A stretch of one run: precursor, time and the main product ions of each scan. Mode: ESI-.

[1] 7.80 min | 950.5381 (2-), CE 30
(662.3724 14)
(825.4742 23)
(825.9864 27)
(840.4736 34)
(840.9843 24)
(841.4935 12)
(846.4919 100)
(846.9832 75)
(847.4979 42)
(853.0044 18)
(861.4986 95)
(862.0010 96)
(862.5038 44)
(863.0056 16)

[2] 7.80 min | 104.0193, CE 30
(72.9449 100)
(74.9538 88)
(89.0735 95)

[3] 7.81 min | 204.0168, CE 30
(115.9193 2)
(120.9902 2)
(129.0198 4)
(130.0166 22)
(131.0124 23)
(140.9946 1)
(157.0157 9)
(158.0108 100)
(159.0083 95)
(160.0403 4)
(164.9957 4)
(173.0269 2)
(174.0220 6)
(175.0193 5)

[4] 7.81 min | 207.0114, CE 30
(92.9938 2)
(95.0228 1)
(118.9918 2)
(130.0152 2)
(131.0125 7)
(142.9910 3)
(159.0064 4)
(160.0134 2)
(161.0107 4)
(162.9819 3)
(166.9917 6)
(183.1688 1)
(186.9961 6)
(207.0100 100)

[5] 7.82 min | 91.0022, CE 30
(63.3512 52)
(70.4380 100)
(74.6226 49)
(75.8462 44)
(87.9425 47)

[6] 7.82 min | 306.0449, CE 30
(69.8937 31)
(130.0166 13)
(131.0125 25)
(173.0269 13)
(174.0221 90)
(175.0191 100)
(218.0310 11)
(244.0256 12)
(245.0230 11)
(262.0386 15)
(263.0352 8)
(287.0384 28)
(288.0325 62)
(289.0325 25)

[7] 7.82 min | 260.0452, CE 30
(94.9938 2)
(128.0234 5)
(129.0198 60)
(130.0153 100)
(131.0123 28)
(154.9915 5)
(174.9972 8)
(195.0043 3)
(216.0385 9)
(217.0329 33)
(218.0306 11)
(242.0348 6)
(243.0305 13)
(260.0466 9)

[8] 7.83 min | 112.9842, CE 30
(51.9228 1)
(68.9942 100)
(69.9976 1)
(112.9848 4)

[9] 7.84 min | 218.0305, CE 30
(68.9942 1)
(75.0074 1)
(86.0085 2)
(87.0050 5)
(112.9835 2)
(130.0166 1)
(131.0123 1)
(170.9857 1)
(172.0274 1)
(173.0248 2)
(198.9823 1)
(200.0194 2)
(201.0158 1)
(218.0310 100)

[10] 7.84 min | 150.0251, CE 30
(58.9377 6)
(78.9986 6)
(104.0198 50)
(105.0158 100)
(130.0152 11)
(130.9909 14)

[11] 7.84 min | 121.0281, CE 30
(74.7524 6)
(85.9865 5)
(86.3629 5)
(121.0281 100)

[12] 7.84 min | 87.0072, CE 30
(53.9280 30)
(63.1051 29)
(67.5887 25)
(72.9473 38)
(73.6041 28)
(87.0075 100)

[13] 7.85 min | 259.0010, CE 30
(60.9161 5)
(128.0234 19)
(129.0197 100)
(130.0166 80)
(131.0137 8)
(133.8291 5)
(154.9912 51)
(174.9973 96)
(195.0043 24)
(198.9824 7)
(216.0385 23)
(217.0359 17)
(242.0348 18)

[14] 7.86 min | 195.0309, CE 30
(89.0032 25)
(92.9275 6)
(116.9981 11)
(130.9909 100)
(147.9272 7)
(148.9823 9)
(151.0386 7)
(152.0330 7)
(154.9915 19)
(160.8406 44)
(174.9973 12)
(190.9990 9)
(193.0153 8)
(195.0301 12)

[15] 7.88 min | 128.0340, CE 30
(71.9257 64)
(76.9009 30)
(128.0344 100)

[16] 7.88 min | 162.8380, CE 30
(92.9947 6)
(118.9917 29)
(142.9910 9)
(162.8380 100)

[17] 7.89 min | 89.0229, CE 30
(59.0124 4)
(60.9915 3)
(84.0110 2)
(89.0233 100)

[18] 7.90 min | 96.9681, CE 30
(71.2661 3)
(78.9574 100)
(79.9557 7)

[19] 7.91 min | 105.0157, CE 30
(57.0868 96)
(60.1080 86)
(66.8537 82)
(72.0718 88)
(93.6574 100)
(105.0179 95)

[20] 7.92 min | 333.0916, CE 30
(83.0487 61)
(120.9170 37)
(123.9990 30)
(131.0350 35)
(145.0500 93)
(219.0883 70)
(229.0098 36)
(289.0333 100)
(307.3523 38)
(314.0318 80)
(315.0265 84)

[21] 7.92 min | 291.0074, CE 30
(78.9574 7)
(130.0155 33)
(131.0123 22)
(166.9917 22)
(186.9970 100)
(202.9929 7)
(207.0045 37)
(210.9818 11)
(217.0328 7)
(218.0310 11)
(227.0112 7)
(244.0256 11)
(261.0436 10)
(269.0103 6)

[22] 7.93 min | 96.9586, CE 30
(78.9574 63)
(79.9557 4)
(84.9092 1)
(96.9584 100)

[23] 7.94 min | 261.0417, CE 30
(94.9938 1)
(129.0198 25)
(130.0166 100)
(131.0123 66)
(216.0393 3)
(217.0329 15)
(218.0309 25)
(219.0266 4)
(242.0348 2)
(243.0303 10)
(244.0288 8)
(261.0397 9)

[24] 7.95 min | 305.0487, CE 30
(130.0166 17)
(131.0123 12)
(173.0267 44)
(174.0242 100)
(175.0194 42)
(218.0310 7)
(220.9830 11)
(243.0307 7)
(244.0292 11)
(261.0436 9)
(262.0386 16)
(286.0412 10)
(287.0395 51)
(288.0337 51)

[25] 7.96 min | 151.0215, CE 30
(58.9416 4)
(72.9473 5)
(81.9049 5)
(104.0196 16)
(105.0157 100)
(107.0486 6)
(122.9514 5)
(130.9924 12)

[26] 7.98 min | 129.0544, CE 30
(71.5270 100)
(77.0386 46)
(85.3884 44)

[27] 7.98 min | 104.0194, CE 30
(51.5680 39)
(71.2684 100)
(78.8278 47)
(80.3982 48)
(96.9402 42)

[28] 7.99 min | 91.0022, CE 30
(62.6064 49)
(65.2469 44)
(70.4335 100)
(72.3330 43)
(74.8045 49)

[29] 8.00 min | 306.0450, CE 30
(130.0152 14)
(131.0123 20)
(173.0269 15)
(174.0244 92)
(175.0193 100)
(220.9830 6)
(243.0307 8)
(244.0292 7)
(245.0230 5)
(262.0386 20)
(263.0311 5)
(287.0388 23)
(288.0326 63)
(289.0329 23)

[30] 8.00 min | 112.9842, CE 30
(68.9942 100)
(70.4828 1)
(71.8650 2)
(74.1352 1)
(87.2597 1)
(112.9846 5)

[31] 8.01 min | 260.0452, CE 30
(128.0234 5)
(129.0197 59)
(130.0165 100)
(131.0122 30)
(154.9915 5)
(174.9971 9)
(176.0007 1)
(195.0043 2)
(216.0381 9)
(217.0356 26)
(218.0309 9)
(242.0352 8)
(243.0303 12)
(260.0451 7)

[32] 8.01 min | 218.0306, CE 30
(68.9942 1)
(86.0087 2)
(87.0051 6)
(99.0546 1)
(112.9837 2)
(131.0123 1)
(132.9887 1)
(135.0056 1)
(172.0274 1)
(173.0248 2)
(198.9823 1)
(200.0194 2)
(201.0158 1)
(218.0310 100)

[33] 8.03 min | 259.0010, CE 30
(87.0075 7)
(128.0234 14)
(129.0197 100)
(130.0166 70)
(146.9373 10)
(154.9915 50)
(174.9973 80)
(195.0038 22)
(198.9824 6)
(215.0450 5)
(216.0384 24)
(217.0328 15)
(218.9869 8)
(242.0348 14)

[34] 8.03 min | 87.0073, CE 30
(56.5405 34)
(58.1353 36)
(72.9455 46)
(87.0075 100)

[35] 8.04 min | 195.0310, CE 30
(61.0087 6)
(81.9584 5)
(89.0033 19)
(116.9981 7)
(130.0152 6)
(130.9911 100)
(148.9823 5)
(151.0386 7)
(154.9915 15)
(160.8400 36)
(174.9973 11)
(190.9990 9)
(193.0153 7)
(195.0301 10)

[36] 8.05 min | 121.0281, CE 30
(57.2960 5)
(72.9473 7)
(86.2443 5)
(95.7438 5)
(108.8291 5)
(121.0281 100)

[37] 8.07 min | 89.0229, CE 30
(59.0124 3)
(66.9445 2)
(71.8864 6)
(89.0233 100)

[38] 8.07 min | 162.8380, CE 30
(68.9942 3)
(92.9938 4)
(101.0036 3)
(103.0196 3)
(118.9907 27)
(138.1483 2)
(142.9910 15)
(162.8380 100)

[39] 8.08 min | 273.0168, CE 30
(59.0124 12)
(72.9455 10)
(87.0075 13)
(125.9415 9)
(169.0075 100)
(189.0141 40)
(208.9846 20)
(213.0755 35)
(228.9112 9)
(232.9857 19)

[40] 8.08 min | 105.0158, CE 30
(72.3132 88)
(79.4797 100)
(105.0168 86)

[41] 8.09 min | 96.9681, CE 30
(66.0038 1)
(72.9455 1)
(78.9574 100)
(79.9556 7)

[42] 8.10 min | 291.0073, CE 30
(84.0966 7)
(129.0198 9)
(130.0167 33)
(131.0123 22)
(145.0284 9)
(166.9917 18)
(186.9971 100)
(188.0003 10)
(207.0044 44)
(210.9847 8)
(230.9882 11)
(244.0292 9)
(261.0396 7)
(271.0008 10)

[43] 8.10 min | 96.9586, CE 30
(78.9574 71)
(79.9556 4)
(96.9584 100)

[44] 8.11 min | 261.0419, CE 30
(128.0234 1)
(129.0198 25)
(130.0166 100)
(131.0122 62)
(216.0378 3)
(217.0358 17)
(218.0309 26)
(219.0263 3)
(242.0348 1)
(243.0303 9)
(244.0288 9)
(261.0436 9)

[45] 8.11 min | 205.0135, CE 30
(62.9873 1)
(72.9916 1)
(120.9902 3)
(130.0167 11)
(131.0123 21)
(158.0107 37)
(159.0083 100)
(160.0134 1)
(161.0223 1)
(164.9955 6)
(174.0221 2)
(175.0193 4)
(185.0024 2)
(205.0131 4)

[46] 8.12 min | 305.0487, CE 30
(130.0152 14)
(131.0123 14)
(173.0271 39)
(174.0241 100)
(175.0192 45)
(181.0084 10)
(220.9861 9)
(243.0307 7)
(244.0292 11)
(261.0436 13)
(262.0386 17)
(286.0412 8)
(287.0390 46)
(288.0341 39)

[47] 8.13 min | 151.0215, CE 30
(104.0196 17)
(105.0158 100)
(106.0648 5)
(107.0486 6)
(110.0595 4)
(130.9924 11)
(142.9796 5)

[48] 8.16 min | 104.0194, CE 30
(56.2201 100)
(68.6547 100)
(82.3589 79)

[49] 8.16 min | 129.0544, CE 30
(53.2413 91)
(97.9953 92)
(124.4362 100)

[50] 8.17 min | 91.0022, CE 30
(66.6514 47)
(68.7492 51)
(71.3723 100)
(85.5608 41)

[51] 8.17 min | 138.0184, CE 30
(71.2667 16)
(108.0206 29)
(125.5803 7)
(138.0189 100)

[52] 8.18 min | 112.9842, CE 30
(68.9942 100)
(69.9976 1)
(70.4352 4)
(73.4170 1)
(112.9847 5)

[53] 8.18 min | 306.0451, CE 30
(130.0166 9)
(131.0121 22)
(173.0269 12)
(174.0240 93)
(175.0191 100)
(181.0084 6)
(218.0310 6)
(244.0292 11)
(245.0230 6)
(262.0376 22)
(263.0352 8)
(287.0384 24)
(288.0332 70)
(289.0321 22)

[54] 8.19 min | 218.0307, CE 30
(68.9942 1)
(83.0487 1)
(86.0084 3)
(87.0050 5)
(112.9841 2)
(130.0152 1)
(131.0123 1)
(132.9887 1)
(172.0274 1)
(173.0250 2)
(198.9823 1)
(200.0194 2)
(201.0158 2)
(218.0310 100)

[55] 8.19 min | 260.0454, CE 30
(60.9022 1)
(128.0234 4)
(129.0198 65)
(130.0166 100)
(131.0122 34)
(154.9919 7)
(174.9970 11)
(195.0043 2)
(216.0387 11)
(217.0328 29)
(218.0308 11)
(242.0351 9)
(243.0307 14)
(260.0460 7)

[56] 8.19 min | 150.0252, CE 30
(66.0598 5)
(72.9461 7)
(104.0196 61)
(105.0158 100)
(107.0486 5)
(130.0152 8)
(130.9924 16)

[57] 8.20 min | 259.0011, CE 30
(81.9387 6)
(128.0234 14)
(129.0198 98)
(130.0166 100)
(131.0123 9)
(154.9916 60)
(174.9972 93)
(195.0043 19)
(215.0390 8)
(216.0376 29)
(217.0328 18)
(241.0378 7)
(242.0348 17)
(251.1829 6)

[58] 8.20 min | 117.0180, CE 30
(53.9130 27)
(73.0277 100)
(99.9243 72)

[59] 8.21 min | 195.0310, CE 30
(61.0087 11)
(89.0042 15)
(116.9981 6)
(130.9910 100)
(151.0386 6)
(154.9915 21)
(160.8402 26)
(174.9995 16)
(189.1547 5)
(193.0153 9)

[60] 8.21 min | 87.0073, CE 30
(50.3636 30)
(50.7051 36)
(52.6801 33)
(54.8229 31)
(68.7243 34)
(70.6459 33)
(87.0075 100)

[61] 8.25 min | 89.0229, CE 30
(65.1102 2)
(71.0123 3)
(71.6736 5)
(87.0075 3)
(89.0233 100)

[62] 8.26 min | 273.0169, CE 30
(59.0124 38)
(72.0729 16)
(87.0075 16)
(130.0166 15)
(148.9995 18)
(169.0075 100)
(189.0141 40)
(192.9924 14)
(208.9846 12)
(213.0755 42)
(225.9186 11)
(255.1255 29)

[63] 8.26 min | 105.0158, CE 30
(61.9385 97)
(81.6104 94)
(105.0179 100)

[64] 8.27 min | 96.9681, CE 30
(71.7732 2)
(78.9574 100)
(79.9561 6)

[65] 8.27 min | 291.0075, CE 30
(78.9574 7)
(129.0198 10)
(130.0147 28)
(131.0123 25)
(145.0284 9)
(166.9917 17)
(169.0804 7)
(186.9968 100)
(207.0045 52)
(210.9818 10)
(218.0310 8)
(227.0112 11)
(230.9882 8)
(244.0256 9)

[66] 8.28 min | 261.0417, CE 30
(129.0198 25)
(130.0166 100)
(131.0122 62)
(216.0379 3)
(217.0356 17)
(218.0308 26)
(219.0271 3)
(242.0348 2)
(243.0304 9)
(244.0296 8)
(261.0434 10)

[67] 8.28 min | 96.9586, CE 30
(78.9574 64)
(79.9556 3)
(96.9584 100)

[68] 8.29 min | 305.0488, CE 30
(130.0166 17)
(173.0267 36)
(174.0241 100)
(175.0192 49)
(181.0084 11)
(201.0132 8)
(218.0279 7)
(220.9830 15)
(244.0292 10)
(261.0436 8)
(262.0386 15)
(286.0412 16)
(287.0392 55)
(288.0332 38)

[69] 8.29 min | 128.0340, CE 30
(58.9678 33)
(72.9473 55)
(93.1164 37)
(128.0344 100)

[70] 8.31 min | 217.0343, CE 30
(58.9171 1)
(86.0083 5)
(87.0051 4)
(112.9837 1)
(130.0166 2)
(133.0250 1)
(152.9959 3)
(172.0275 2)
(197.0005 1)
(200.0194 3)
(217.0328 100)

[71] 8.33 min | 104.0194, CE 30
(55.9857 48)
(72.0967 100)
(92.2204 50)
(92.8146 59)

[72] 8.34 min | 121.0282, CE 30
(72.9467 7)
(83.9271 5)
(91.0778 5)
(121.0280 100)

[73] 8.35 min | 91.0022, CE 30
(66.6963 51)
(71.8673 100)
(86.3918 52)

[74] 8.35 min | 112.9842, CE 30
(52.8951 1)
(63.3871 1)
(68.9943 100)
(87.8120 1)
(112.9838 6)

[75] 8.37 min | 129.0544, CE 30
(71.2672 100)
(111.4771 36)

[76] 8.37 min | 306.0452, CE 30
(130.0166 14)
(131.0120 21)
(173.0269 13)
(174.0240 100)
(175.0192 93)
(181.0084 6)
(218.0310 5)
(220.9830 7)
(244.0292 11)
(262.0386 14)
(263.0352 11)
(287.0397 19)
(288.0335 61)
(289.0320 30)

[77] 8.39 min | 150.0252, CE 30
(94.9271 6)
(104.0195 50)
(105.0158 100)
(130.0152 6)
(131.0123 18)

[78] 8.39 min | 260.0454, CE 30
(94.9938 2)
(128.0233 6)
(129.0199 55)
(130.0153 100)
(131.0123 28)
(154.9917 6)
(174.9976 6)
(195.0043 3)
(216.0387 8)
(217.0330 27)
(218.0310 12)
(242.0339 6)
(243.0310 12)
(260.0468 8)

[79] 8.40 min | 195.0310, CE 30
(82.0880 4)
(89.0033 16)
(116.9981 6)
(119.0152 5)
(130.9909 100)
(148.9840 7)
(151.0386 6)
(154.9915 15)
(160.8420 25)
(174.9995 13)
(193.0153 6)

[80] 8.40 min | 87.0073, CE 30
(50.0760 22)
(55.0546 26)
(62.0492 24)
(67.9559 24)
(75.8957 25)
(82.0704 21)
(87.0075 100)

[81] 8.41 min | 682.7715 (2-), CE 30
(96.0072 73)
(113.0341 31)
(114.0182 45)
(131.0451 55)
(158.0918 26)
(179.0815 62)
(227.0505 42)
(255.1104 97)
(455.2071 100)
(456.2039 23)
(569.2446 41)
(684.2773 83)
(685.2780 30)
(940.3819 23)

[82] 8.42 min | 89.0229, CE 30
(51.4992 2)
(56.6431 3)
(59.0124 5)
(72.5916 4)
(74.7358 3)
(83.6151 3)
(89.0233 100)

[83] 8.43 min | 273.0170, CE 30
(59.0124 20)
(87.0075 32)
(130.0152 20)
(142.9910 15)
(148.9995 23)
(169.0073 100)
(185.1194 18)
(189.0141 33)
(192.9924 19)
(208.9817 23)
(211.1330 39)
(213.0755 34)
(232.9857 17)
(255.1255 55)

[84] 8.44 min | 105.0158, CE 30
(53.0011 92)
(63.0395 88)
(80.0316 93)
(94.9385 88)
(105.0168 100)

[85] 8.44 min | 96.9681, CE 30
(64.9888 1)
(70.8915 3)
(78.9574 100)
(79.9556 7)

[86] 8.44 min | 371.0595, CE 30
(93.0331 15)
(156.9950 34)
(203.2455 2)
(277.0189 4)
(353.0520 3)
(371.0601 100)

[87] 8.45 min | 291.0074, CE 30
(129.0198 6)
(130.0163 25)
(131.0123 15)
(145.0284 7)
(155.9550 4)
(166.9917 14)
(186.9969 100)
(207.0044 52)
(210.9818 6)
(217.0359 9)
(218.0310 9)
(227.0112 7)
(250.9980 5)
(261.0436 5)

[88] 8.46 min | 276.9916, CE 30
(107.8972 3)
(130.0153 28)
(131.0123 82)
(144.0314 10)
(145.0283 36)
(146.0108 7)
(147.0082 6)
(162.0935 3)
(192.9876 100)
(193.9906 4)
(212.9959 5)
(232.0474 9)
(233.0425 18)
(258.0453 4)

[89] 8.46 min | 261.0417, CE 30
(94.9938 1)
(129.0198 26)
(130.0166 100)
(131.0123 64)
(216.0385 2)
(217.0357 17)
(218.0309 25)
(219.0267 4)
(242.0348 2)
(243.0305 10)
(244.0291 8)
(261.0432 10)

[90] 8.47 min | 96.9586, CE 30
(64.0518 1)
(72.9473 1)
(78.9574 61)
(79.9555 4)
(96.9584 100)

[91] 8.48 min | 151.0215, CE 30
(103.0176 5)
(104.0196 15)
(105.0158 100)
(107.0486 6)
(122.9514 7)
(130.9924 15)
(136.1436 5)

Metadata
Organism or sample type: Homo sapiens
Instrument: Agilent 6545 QTOF
Genotype: KDM2B knockdown (shKDM2B)
Material: breast cancer cells
Strain: MDA-MB-231
Extract: 80% methanol
This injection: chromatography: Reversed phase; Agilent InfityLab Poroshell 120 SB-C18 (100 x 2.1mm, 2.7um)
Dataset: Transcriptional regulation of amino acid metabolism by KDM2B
